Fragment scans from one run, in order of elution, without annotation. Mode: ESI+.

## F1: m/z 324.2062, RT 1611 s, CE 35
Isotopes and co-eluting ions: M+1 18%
268.168 999
212.095 33
269.247 13

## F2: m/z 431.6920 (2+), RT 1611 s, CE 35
716.309 999
698.313 600
422.768 345
603.307 241
146.991 212
413.841 165
699.172 119
717.359 105
680.211 86
260.116 85
585.480 68
359.137 56
358.465 53
364.507 44
474.486 44
472.631 40
415.390 35
414.496 33

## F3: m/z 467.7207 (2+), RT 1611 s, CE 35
787.472 999
617.323 685
769.388 317
449.714 220
318.154 172
751.506 168
688.378 144
599.393 138
147.994 113
455.747 100
447.309 95
451.476 93
746.547 89
488.275 78
387.056 71
786.854 59
548.275 54
550.315 52

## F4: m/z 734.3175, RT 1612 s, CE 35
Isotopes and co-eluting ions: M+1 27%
588.304 999
570.313 730
552.285 187
475.173 153
560.322 131
716.215 116
457.101 104
358.214 96
698.398 52
534.267 48
439.081 43
326.013 42
542.139 39
504.115 35
260.169 32
699.362 30
524.343 29
441.256 29

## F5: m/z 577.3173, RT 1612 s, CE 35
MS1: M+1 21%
460.200 999
442.179 453
461.297 251
559.297 210
424.171 198
541.246 126
443.240 86
425.220 69
560.269 68
542.309 67
389.292 58
371.053 56
432.228 55
377.230 36
523.349 33
569.961 30
361.254 27
372.235 22

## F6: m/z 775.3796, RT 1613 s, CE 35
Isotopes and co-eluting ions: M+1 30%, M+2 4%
559.300 999
541.275 795
560.393 690
542.343 521
758.412 151
523.244 134
561.385 117
757.375 70
514.408 60
524.406 52
345.246 42
490.325 41
531.285 36
657.339 35
740.535 34
562.434 33
532.269 33
516.264 31

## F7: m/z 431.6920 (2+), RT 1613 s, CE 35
716.370 999
698.487 568
603.390 300
422.846 258
699.267 153
358.657 101
715.743 80
260.241 77
585.304 69
408.794 60
147.018 56
688.420 55
261.399 44
415.495 43
130.028 42
382.352 39
585.950 36
457.135 34

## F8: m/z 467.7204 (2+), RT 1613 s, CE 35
787.371 999
617.339 548
449.704 395
318.112 219
769.332 202
599.349 183
458.718 149
688.398 137
548.286 88
488.286 85
147.942 77
751.523 76
746.343 74
447.188 74
455.506 68
670.295 60
387.036 50
452.657 40

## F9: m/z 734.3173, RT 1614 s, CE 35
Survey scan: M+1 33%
588.269 999
570.244 583
552.349 160
457.092 134
716.310 123
475.195 112
358.172 112
560.360 100
346.251 63
504.208 53
717.513 48
699.123 46
698.341 39
412.256 36
441.140 31
439.195 31
534.177 30
328.250 27

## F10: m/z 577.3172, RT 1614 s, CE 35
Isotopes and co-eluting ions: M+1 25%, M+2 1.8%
460.218 999
442.200 414
461.241 341
559.371 223
424.196 193
443.223 148
541.336 135
371.219 71
425.147 70
542.344 66
523.338 65
560.412 56
389.079 52
432.223 48
361.084 44
377.087 41
343.126 38
414.272 25

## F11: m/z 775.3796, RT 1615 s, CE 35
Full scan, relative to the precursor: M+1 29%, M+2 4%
559.261 999
541.282 579
560.286 432
542.407 374
523.294 133
561.263 91
758.358 86
757.406 77
531.311 76
524.283 72
562.157 70
490.207 46
513.345 46
532.448 39
449.233 35
514.171 26
657.428 26
515.300 25

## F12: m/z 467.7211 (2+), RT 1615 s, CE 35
787.347 999
617.390 365
769.216 267
449.770 250
599.400 170
318.183 166
751.424 127
147.922 119
688.278 111
458.827 96
548.337 80
746.524 80
455.772 74
447.180 64
788.114 56
581.352 43
247.199 43
488.193 39

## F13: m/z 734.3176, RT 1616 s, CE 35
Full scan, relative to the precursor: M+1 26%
588.264 999
570.182 697
457.089 195
552.304 171
716.276 147
560.412 139
475.267 129
358.178 114
346.213 80
504.172 60
534.310 55
698.478 39
260.220 39
440.904 37
328.142 31
423.003 29
717.252 27
699.495 26

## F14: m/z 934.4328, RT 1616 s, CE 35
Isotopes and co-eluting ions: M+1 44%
751.374 999
769.443 796
746.452 533
787.456 479
670.263 421
652.380 376
599.424 225
752.442 206
653.357 190
916.501 148
581.302 138
768.827 78
688.489 76
563.332 51
724.306 51
733.434 49
617.377 45
634.437 42

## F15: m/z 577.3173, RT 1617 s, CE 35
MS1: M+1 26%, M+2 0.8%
460.204 999
442.172 449
461.263 206
424.154 177
559.288 158
541.326 116
443.219 113
425.247 72
371.147 61
432.293 56
389.241 56
560.386 53
570.075 38
542.377 37
361.134 32
523.289 26
343.076 17
406.180 15

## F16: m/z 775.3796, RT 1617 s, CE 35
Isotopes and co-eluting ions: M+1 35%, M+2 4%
559.245 999
541.279 913
560.353 730
542.326 652
758.448 222
561.512 197
524.360 159
523.199 156
531.371 152
757.403 84
532.456 80
345.103 77
449.462 70
490.315 67
452.054 62
562.337 57
514.391 55
470.227 44

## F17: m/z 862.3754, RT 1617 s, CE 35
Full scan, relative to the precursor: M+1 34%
845.411 999
699.321 983
586.126 802
698.479 795
844.505 640
700.283 532
716.304 386
603.255 288
587.159 247
717.337 238
681.384 163
846.324 140
604.216 130
457.415 126
827.462 107
680.627 107
826.716 102
682.422 84

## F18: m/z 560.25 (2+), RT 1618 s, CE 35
972.468 999
973.534 412
615.375 362
859.331 250
499.426 206
504.234 205
955.467 144
486.507 142
954.368 138
730.308 136
550.976 131
542.542 98
860.464 97
487.206 68
541.757 62
260.211 56
956.334 55
748.509 54

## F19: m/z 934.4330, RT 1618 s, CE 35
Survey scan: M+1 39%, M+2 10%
751.340 999
769.293 813
787.435 624
746.453 470
670.238 445
652.401 306
916.451 199
599.501 191
653.289 175
752.395 102
688.288 82
617.445 66
741.375 60
759.395 54
581.255 53
500.264 50
898.529 40
563.252 40

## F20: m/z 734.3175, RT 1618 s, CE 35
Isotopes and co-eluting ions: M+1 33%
589.262 999
571.407 645
588.246 328
570.265 273
458.163 185
716.933 146
456.979 135
560.180 103
553.299 98
552.332 87
561.216 76
358.051 68
441.704 62
700.433 56
359.293 54
699.383 51
717.581 50
346.073 50

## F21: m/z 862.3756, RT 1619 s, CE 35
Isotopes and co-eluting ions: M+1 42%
699.364 999
844.393 662
586.259 576
845.458 525
716.310 493
698.320 408
587.138 270
717.375 254
700.362 190
585.612 179
681.433 177
457.159 154
603.279 152
846.206 123
358.162 94
568.342 88
653.258 77
604.376 75

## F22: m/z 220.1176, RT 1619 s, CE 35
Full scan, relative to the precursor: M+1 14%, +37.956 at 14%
202.075 999
183.969 247
89.964 195
115.906 36
174.174 34

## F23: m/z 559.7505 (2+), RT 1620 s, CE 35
972.459 999
973.447 342
859.334 280
615.292 233
504.218 162
955.445 128
954.480 126
486.582 108
730.382 98
499.389 97
550.911 91
542.116 86
860.392 79
734.377 70
487.245 60
616.426 58
260.189 48
842.558 47

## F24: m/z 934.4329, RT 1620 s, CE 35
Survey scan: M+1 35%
751.383 999
769.381 892
787.438 582
746.354 458
670.339 416
652.312 295
599.197 184
653.192 157
688.394 153
916.413 153
752.312 141
617.272 110
581.192 94
733.429 76
728.447 55
759.549 41
734.163 39
500.450 34

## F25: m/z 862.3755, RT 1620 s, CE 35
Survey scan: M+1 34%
844.474 999
699.373 530
586.305 394
716.343 391
698.401 390
681.359 202
585.609 148
457.291 145
603.244 138
653.256 108
845.582 102
358.073 67
680.315 53
671.030 51
826.468 50
635.347 46
456.352 40
588.401 37

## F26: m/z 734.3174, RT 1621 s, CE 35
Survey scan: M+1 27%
571.245 999
589.274 915
475.199 210
588.342 182
569.992 180
552.275 159
457.124 131
553.401 120
587.547 119
524.209 113
476.428 90
717.469 83
217.021 70
561.324 66
359.134 66
441.848 63
718.717 60
458.177 58

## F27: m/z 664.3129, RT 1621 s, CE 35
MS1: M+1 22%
646.453 999
446.223 566
515.366 398
434.244 388
497.311 321
628.549 318
428.188 294
416.210 276
533.248 266
629.431 255
216.110 163
608.818 156
556.405 101
347.236 99
444.919 83
516.352 81
479.260 80
410.279 75

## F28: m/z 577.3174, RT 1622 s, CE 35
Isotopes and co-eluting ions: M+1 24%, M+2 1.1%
460.296 999
442.243 513
424.145 253
559.254 230
541.338 161
432.307 66
371.174 60
389.057 48
361.179 45
377.363 43
406.154 37
523.223 36
343.107 29
407.172 19
272.107 17
416.233 17
341.215 16
242.149 15

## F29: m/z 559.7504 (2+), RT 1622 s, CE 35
972.462 999
973.448 373
859.377 292
615.328 283
504.288 186
486.542 165
955.472 135
954.410 128
730.366 116
542.012 112
860.462 95
499.375 87
748.610 85
734.343 69
616.422 52
487.301 45
385.248 38
505.337 38

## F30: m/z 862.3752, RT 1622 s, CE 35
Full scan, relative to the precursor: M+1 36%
844.527 999
699.191 586
698.370 527
586.261 441
716.388 368
603.177 193
585.627 180
457.272 123
681.355 120
680.397 94
826.515 92
568.200 81
845.654 70
358.064 69
468.992 60
570.174 57
456.542 50
441.113 49

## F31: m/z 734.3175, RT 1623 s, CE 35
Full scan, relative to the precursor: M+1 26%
589.356 999
571.308 668
588.242 587
570.324 450
717.519 184
358.185 126
553.321 121
504.292 100
535.877 98
458.152 95
438.402 89
476.390 81
552.231 78
699.689 78
457.222 77
448.220 73
716.328 66
441.018 63

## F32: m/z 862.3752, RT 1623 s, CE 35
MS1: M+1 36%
845.462 999
699.300 942
586.191 789
844.430 696
716.277 637
698.462 571
700.290 484
717.304 477
587.149 301
457.160 242
603.317 235
569.165 196
681.435 184
682.233 157
846.302 145
604.260 128
571.306 127
680.564 121

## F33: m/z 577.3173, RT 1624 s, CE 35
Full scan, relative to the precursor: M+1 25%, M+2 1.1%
460.274 999
442.196 478
424.250 207
559.340 202
541.393 178
432.394 86
523.506 85
371.207 59
389.178 48
343.155 39
377.196 35
361.293 30
341.143 25
478.258 21
406.018 20
407.256 19
505.660 18
425.261 15

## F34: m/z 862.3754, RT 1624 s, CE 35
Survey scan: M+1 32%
844.468 999
586.259 635
698.398 591
699.345 591
716.349 564
603.319 230
457.115 206
845.313 188
681.354 163
680.429 155
585.183 112
653.227 89
358.277 76
826.246 75
568.251 69
827.336 67
570.309 66
504.233 57

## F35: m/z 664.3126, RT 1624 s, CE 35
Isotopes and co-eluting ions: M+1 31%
646.384 999
533.333 653
515.302 499
434.301 307
446.305 307
628.394 299
428.225 224
416.278 152
497.150 116
611.322 100
231.053 99
610.577 87
216.004 85
652.006 73
498.203 72
516.212 66
480.213 63
464.916 59

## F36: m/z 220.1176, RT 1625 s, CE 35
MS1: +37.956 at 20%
202.028 999
183.996 252
89.954 181
174.126 50
115.936 44
71.984 12

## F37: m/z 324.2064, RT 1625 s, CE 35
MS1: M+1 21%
268.200 999

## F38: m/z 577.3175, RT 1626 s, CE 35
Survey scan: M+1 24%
460.345 999
442.139 524
424.183 228
559.418 220
541.388 193
432.184 90
371.220 75
388.931 63
523.291 51
377.297 44
272.203 26
361.268 23
406.244 23
343.066 22
359.087 18
314.236 18
397.216 18
414.297 15

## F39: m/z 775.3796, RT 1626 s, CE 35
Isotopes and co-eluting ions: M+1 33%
559.365 999
541.364 913
523.327 184
757.389 157
561.325 132
531.223 119
490.155 113
412.188 77
452.193 37
496.310 36
470.275 28
638.370 25
513.342 22
711.585 21
656.364 18
345.130 17
217.138 17
472.249 15

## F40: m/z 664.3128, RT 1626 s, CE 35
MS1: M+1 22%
646.329 999
533.312 721
434.133 265
446.233 255
515.357 235
628.322 230
647.355 229
416.281 191
428.138 143
231.083 117
497.273 104
643.823 78
479.069 72
610.348 72
347.027 70
417.446 63
522.336 63
436.243 57

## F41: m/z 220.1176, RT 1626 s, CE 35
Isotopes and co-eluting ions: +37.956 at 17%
202.079 999
184.099 248
89.923 187
174.186 55
115.937 36

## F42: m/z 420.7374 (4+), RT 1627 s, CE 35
493.577 999
499.534 813
370.496 109
479.060 81
640.803 70
184.935 46
157.075 36
527.171 28
521.367 24
409.074 21
412.370 18
501.140 17
460.232 16
484.230 16
500.437 13
511.850 13
514.423 12
495.033 11

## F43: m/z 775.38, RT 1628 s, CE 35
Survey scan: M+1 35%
559.267 999
541.266 886
757.489 182
561.205 136
531.194 92
513.187 84
523.349 77
490.186 55
428.473 50
345.065 50
470.227 48
446.285 34
373.157 32
355.120 29
656.550 26
711.712 26
543.570 22
505.502 21

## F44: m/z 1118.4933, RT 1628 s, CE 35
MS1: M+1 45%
1100.560 999
842.210 522
955.337 522
972.362 358
954.164 274
598.400 175
451.164 152
862.636 130
695.546 121
1083.592 115
580.041 109
824.301 99
725.365 99
730.401 99
652.799 99
937.369 97
716.305 91
742.722 76

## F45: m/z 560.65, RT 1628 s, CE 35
499.503 999
504.273 530
542.185 329
550.997 291
487.513 187
260.145 179
540.119 103
389.292 95
543.059 91
385.345 90
505.284 71
430.287 38
260.959 38
368.211 37
469.242 36
478.290 36
533.259 36
537.139 33

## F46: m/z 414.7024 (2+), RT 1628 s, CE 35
405.804 999
682.456 87
397.071 70
581.388 60
248.172 50
235.139 18
393.580 17
384.094 12
147.008 12
341.535 12

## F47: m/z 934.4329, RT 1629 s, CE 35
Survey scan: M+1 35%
771.386 999
752.476 530
753.538 498
747.465 469
748.589 431
653.361 336
789.432 304
918.246 295
788.609 258
770.381 222
751.583 215
787.862 180
671.469 168
654.343 164
900.398 139
886.885 121
746.571 108
688.628 95

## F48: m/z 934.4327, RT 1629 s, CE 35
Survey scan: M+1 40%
752.445 999
770.400 979
788.478 705
751.421 691
671.440 629
746.586 517
653.357 421
769.371 368
787.333 360
747.533 329
670.353 323
600.367 296
599.214 245
582.442 222
753.492 204
652.291 195
654.395 178
917.459 137

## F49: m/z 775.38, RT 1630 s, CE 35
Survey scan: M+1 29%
559.339 999
541.388 842
561.334 93
513.285 73
523.279 72
531.432 71
757.373 59
490.312 34
500.211 33
515.104 31
409.988 25
739.444 23
496.323 22
355.261 22
424.303 21
472.435 21
413.104 20
656.755 18

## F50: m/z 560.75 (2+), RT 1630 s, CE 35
973.434 999
499.606 831
748.793 482
972.476 441
860.332 345
640.836 304
974.439 268
859.290 195
955.558 189
504.225 181
616.318 169
615.327 164
732.802 139
956.453 111
486.491 97
954.495 96
543.320 94
385.238 92

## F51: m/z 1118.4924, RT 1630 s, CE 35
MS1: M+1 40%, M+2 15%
1100.594 999
954.402 550
955.381 476
824.258 361
841.795 354
842.568 319
580.300 244
1101.416 242
972.514 240
469.242 214
844.460 170
598.167 169
805.669 149
734.493 142
743.329 140
396.965 112
585.615 100
935.704 99

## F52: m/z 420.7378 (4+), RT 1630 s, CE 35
493.543 999
499.514 724
370.449 154
185.077 76
527.200 62
478.593 51
640.462 31
157.037 29
521.258 29
374.832 27
500.314 21
412.039 20
488.919 18
404.996 16
459.837 13
494.740 10

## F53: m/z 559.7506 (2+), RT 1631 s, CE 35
972.401 999
859.445 325
615.399 251
954.529 192
486.543 131
504.222 130
542.001 106
730.376 89
955.377 76
734.296 50
973.474 45
260.195 40
633.400 35
841.492 34
389.224 29
842.505 26
550.935 26
469.221 24

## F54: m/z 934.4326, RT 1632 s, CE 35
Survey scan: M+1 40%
752.510 999
788.338 632
751.419 580
770.311 489
747.373 318
769.467 308
670.413 253
671.553 206
652.314 175
600.475 161
753.220 153
599.253 140
787.431 126
565.039 121
654.360 115
760.411 110
653.158 105
917.428 90

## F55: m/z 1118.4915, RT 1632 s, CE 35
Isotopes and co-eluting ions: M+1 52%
1100.636 999
972.477 340
580.301 320
954.441 274
713.318 178
842.275 175
955.291 171
1082.479 109
716.474 107
451.189 98
824.611 95
936.846 86
859.205 84
841.436 81
695.603 80
598.457 73
823.839 72
730.292 55

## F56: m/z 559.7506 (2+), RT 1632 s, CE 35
972.430 999
973.434 919
499.559 625
748.695 434
615.325 286
859.313 283
974.476 239
551.141 226
616.337 207
955.488 207
504.307 199
860.425 160
487.330 144
730.429 128
486.519 122
954.365 110
505.370 98
732.627 89

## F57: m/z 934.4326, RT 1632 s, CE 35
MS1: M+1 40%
789.256 999
753.314 751
752.264 259
771.289 249
654.275 234
653.128 229
670.328 211
770.322 207
583.303 194
748.633 182
652.351 173
769.357 171
601.287 160
600.493 140
655.309 132
472.303 128
787.413 120
725.478 117

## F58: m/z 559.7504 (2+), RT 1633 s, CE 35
972.428 999
615.437 217
954.531 206
859.493 192
504.269 146
730.430 108
973.405 99
955.362 98
486.831 84
841.362 53
260.182 50
842.551 45
731.228 41
734.403 40
541.934 39
508.988 38
486.133 38
624.650 36

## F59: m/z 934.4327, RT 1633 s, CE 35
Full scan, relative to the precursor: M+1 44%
752.381 999
770.400 816
788.433 699
751.414 651
747.482 572
769.382 435
671.325 390
746.312 320
652.472 297
653.309 245
787.397 209
670.376 167
599.398 161
753.454 123
654.338 106
917.642 101
617.352 79
582.349 67

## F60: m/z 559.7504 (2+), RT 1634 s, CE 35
973.455 999
499.678 956
972.458 890
748.760 375
860.495 311
859.457 288
615.414 254
974.431 253
732.603 250
616.441 237
954.413 200
504.276 199
955.400 179
551.121 178
640.724 162
956.318 131
540.487 122
260.252 119

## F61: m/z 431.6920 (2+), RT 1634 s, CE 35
716.264 999
698.330 451
422.781 259
603.304 251
415.283 164
146.898 150
413.922 142
260.264 133
717.309 111
358.607 65
341.875 64
585.294 57
261.315 57
699.268 56
382.643 44
688.293 40
380.446 34
410.857 33

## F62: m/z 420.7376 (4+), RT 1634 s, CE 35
493.638 999
499.594 607
370.405 81
478.948 75
500.302 55
184.991 55
640.836 54
527.375 38
375.029 24
157.079 23
409.539 18
398.243 17
496.166 15
371.279 12
405.080 12
494.827 11
528.102 11
487.263 11

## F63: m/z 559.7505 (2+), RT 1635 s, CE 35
972.445 999
615.322 273
859.434 249
954.399 186
542.058 170
504.257 146
486.690 125
730.446 101
973.480 96
955.421 72
550.887 50
734.461 39
841.444 37
385.149 35
597.336 32
633.284 31
580.300 28
598.578 27

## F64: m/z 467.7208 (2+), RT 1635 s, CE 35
787.406 999
617.306 598
769.474 328
449.665 217
455.487 183
318.118 168
599.352 144
458.710 122
688.452 121
751.257 110
670.387 103
626.107 93
148.065 72
746.379 65
446.991 57
488.217 55
452.212 38
440.174 34

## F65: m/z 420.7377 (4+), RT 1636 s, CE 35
493.549 999
499.513 618
370.414 159
479.002 71
640.564 65
527.312 64
184.928 43
156.994 36
411.839 31
409.716 21
641.303 19
500.517 17
489.057 15
405.046 15
495.149 12
484.318 10
517.299 10

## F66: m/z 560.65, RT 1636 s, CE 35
499.520 999
504.311 372
486.511 359
550.789 320
542.596 290
260.177 223
487.315 178
551.393 144
493.827 143
385.233 128
505.249 113
541.941 112
389.191 91
390.319 56
501.090 55
469.688 41
368.942 41
468.908 41

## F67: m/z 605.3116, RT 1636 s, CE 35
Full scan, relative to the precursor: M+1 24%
470.238 999
488.271 759
569.330 440
587.480 383
452.016 268
387.232 242
586.859 186
584.007 166
300.115 147
438.527 145
453.062 144
435.419 115
324.286 107
565.389 93
474.961 86
442.158 74
180.894 52
363.078 47

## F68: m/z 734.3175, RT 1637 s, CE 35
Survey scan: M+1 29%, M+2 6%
588.236 999
570.224 650
475.218 191
552.243 137
457.117 113
716.445 94
358.202 84
504.177 67
542.280 61
411.957 59
429.279 44
717.339 42
346.178 41
560.300 40
260.089 38
441.043 36
641.188 35
698.380 35

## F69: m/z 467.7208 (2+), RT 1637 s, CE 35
787.373 999
617.269 697
769.341 322
318.295 229
449.693 229
455.264 156
447.238 140
148.028 125
458.836 110
626.374 110
599.411 107
688.367 92
751.662 87
488.197 71
746.449 68
548.307 64
456.141 54
387.116 51

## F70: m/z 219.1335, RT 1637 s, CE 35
201.037 999
172.998 927
132.075 497

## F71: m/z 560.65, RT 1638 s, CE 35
499.512 999
504.252 523
551.055 238
260.132 189
486.485 174
505.208 160
487.204 152
542.971 144
389.217 132
542.099 108
493.526 86
459.692 49
385.098 48
261.241 40
386.293 32
368.135 25
371.006 25
533.605 25

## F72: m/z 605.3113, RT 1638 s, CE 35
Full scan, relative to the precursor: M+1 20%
470.227 999
569.362 681
488.230 551
587.348 345
452.157 141
387.127 135
453.048 107
434.990 85
388.959 60
597.405 54
551.436 53
300.255 51
417.376 48
493.603 46
460.382 46
499.697 44
552.081 38
324.089 32

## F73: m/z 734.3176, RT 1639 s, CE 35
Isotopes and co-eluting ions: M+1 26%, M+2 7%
588.310 999
570.307 495
475.100 330
552.273 133
456.898 120
716.420 103
698.622 96
717.688 64
504.262 60
560.422 60
358.196 55
542.417 54
245.226 50
659.827 47
441.276 44
411.795 44
439.233 43
429.207 43

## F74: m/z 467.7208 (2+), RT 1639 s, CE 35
787.377 999
617.309 700
449.711 304
769.269 242
318.168 225
455.484 183
447.130 160
599.271 151
688.437 140
458.788 93
148.023 91
751.352 85
625.973 80
746.339 71
575.572 61
488.273 60
394.338 52
670.274 48

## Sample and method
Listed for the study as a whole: food metagenome, blank sample
Mass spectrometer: LTQ-FT (Thermo Fisher Scientific)
Sample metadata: organism: food metagenome; food: Yogurt
Dataset: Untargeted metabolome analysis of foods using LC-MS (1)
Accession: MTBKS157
